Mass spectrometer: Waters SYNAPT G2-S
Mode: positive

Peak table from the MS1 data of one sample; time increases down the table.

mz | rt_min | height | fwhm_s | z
435.207 | 12.23 | 3.1e2 | 6 | -
119.077 | 12.23 | 2.7e2 | 4 | -
283.076 | 12.23 | 4.7e2 | 16 | -
645.481 | 12.23 | 3.8e2 | 9 | -
443.378 | 12.23 | 2.6e2 | 7 | -
510.099 | 12.24 | 2.4e2 | 4 | -
102.947 | 12.24 | 2.3e2 | 4 | -
271.186 | 12.24 | 5.5e2 | 4 | -
249.181 | 12.24 | 4.8e2 | 2 | -
381.111 | 12.24 | 3.0e2 | 7 | -
356.298 | 12.24 | 3.0e2 | 6 | -
199.174 | 12.24 | 3.0e2 | 2 | -
105.062 | 12.24 | 2.6e2 | 18 | -
823.342 | 12.25 | 6.1e2 | 4 | -
834.609 | 12.25 | 5.6e2 | 4 | -
582.508 | 12.25 | 3.3e2 | 8 | -
91.046 | 12.25 | 3.2e2 | 4 | -
133.078 | 12.25 | 2.7e2 | 4 | -
357.171 | 12.25 | 2.3e2 | 7 | -
215.120 | 12.25 | 4.8e2 | 7 | -
972.763 | 12.25 | 4.3e2 | 11 | -
413.272 | 12.25 | 3.4e2 | 3 | -
417.324 | 12.25 | 3.2e2 | 13 | -
166.091 | 12.25 | 2.6e2 | 3 | -
149.053 | 12.25 | 2.5e2 | 16 | -
173.074 | 12.25 | 2.4e2 | 17 | -
403.311 | 12.26 | 5.2e2 | 2 | -
615.973 | 12.26 | 3.8e2 | 12 | -
848.548 | 12.26 | 3.8e2 | 7 | -
907.710 | 12.26 | 2.8e2 | 1 | -
457.287 | 12.26 | 2.8e2 | 9 | -
370.217 | 12.26 | 2.8e2 | 4 | -
77.030 | 12.26 | 2.6e2 | 4 | -
245.223 | 12.26 | 2.6e2 | 2 | -
406.124 | 12.26 | 3.7e2 | 9 | -
264.078 | 12.26 | 3.4e2 | 6 | -
273.164 | 12.26 | 3.3e2 | 18 | -
123.110 | 12.26 | 3.0e2 | 16 | -
355.226 | 12.26 | 2.9e2 | 13 | -
113.052 | 12.26 | 2.8e2 | 3 | -
311.198 | 12.26 | 2.5e2 | 11 | -
551.515 | 12.26 | 2.4e2 | 2 | -
209.185 | 12.27 | 4.0e2 | 8 | -
243.880 | 12.28 | 5.5e2 | 9 | -
595.482 | 12.28 | 4.3e2 | 7 | -
736.580 | 12.28 | 3.2e2 | 8 | -
163.053 | 12.28 | 2.3e2 | 4 | -
428.310 | 12.29 | 3.3e2 | 6 | -
200.139 | 12.29 | 3.2e2 | 13 | -
534.159 | 12.29 | 2.6e2 | 4 | -
340.394 | 12.29 | 5.6e2 | 7 | -
972.753 | 12.29 | 5.6e2 | 7 | 1
623.967 | 12.29 | 4.6e2 | 5 | -
508.381 | 12.29 | 4.3e2 | 14 | -
533.352 | 12.29 | 3.9e2 | 9 | -
554.482 | 12.29 | 3.6e2 | 5 | 1
341.193 | 12.29 | 3.3e2 | 6 | -
356.300 | 12.29 | 3.0e2 | 13 | -
752.609 | 12.29 | 2.9e2 | 15 | -
152.111 | 12.29 | 2.7e2 | 9 | -
422.243 | 12.29 | 2.4e2 | 5 | -
594.458 | 12.29 | 2.3e2 | 7 | -
747.541 | 12.33 | 3.6e2 | 4 | -
177.121 | 12.33 | 2.3e2 | 15 | -
125.075 | 12.34 | 3.0e2 | 11 | -
480.339 | 12.34 | 2.6e2 | 9 | -
174.083 | 12.34 | 2.6e2 | 6 | -
167.086 | 12.34 | 2.5e2 | 7 | -
663.444 | 12.36 | 4.4e2 | 7 | -
595.488 | 12.36 | 4.0e2 | 9 | -
199.175 | 12.36 | 2.9e2 | 12 | -
235.201 | 12.36 | 2.6e2 | 8 | -
308.206 | 12.36 | 2.6e2 | 5 | -
312.325 | 12.36 | 2.6e2 | 9 | -
107.078 | 12.36 | 2.4e2 | 8 | -
641.463 | 12.37 | 4.7e2 | 3 | -
633.175 | 12.37 | 4.2e2 | 2 | 1
618.158 | 12.37 | 3.9e2 | 4 | -
458.327 | 12.37 | 3.5e2 | 5 | -
295.184 | 12.37 | 3.3e2 | 4 | -
508.388 | 12.37 | 2.8e2 | 6 | -
284.238 | 12.37 | 2.4e2 | 3 | -
371.227 | 12.37 | 2.4e2 | 14 | -
705.194 | 12.38 | 4.3e2 | 3 | -
265.248 | 12.38 | 4.2e2 | 5 | -
648.208 | 12.38 | 4.1e2 | 2 | -
898.643 | 12.38 | 4.1e2 | 6 | 1
339.346 | 12.38 | 3.3e2 | 11 | -
227.123 | 12.38 | 3.0e2 | 7 | -
471.338 | 12.38 | 2.3e2 | 9 | -
105.025 | 12.38 | 2.3e2 | 5 | -
601.453 | 12.40 | 4.0e2 | 19 | -
619.417 | 12.40 | 3.9e2 | 5 | -
511.343 | 12.40 | 2.4e2 | 3 | -
728.468 | 12.40 | 2.3e2 | 4 | -
427.800 | 12.40 | 5.2e2 | 3 | -
229.136 | 12.40 | 3.4e2 | 10 | -
429.347 | 12.40 | 2.5e2 | 4 | -
327.078 | 12.41 | 6.0e2 | 8 | -
233.070 | 12.41 | 4.0e2 | 6 | -
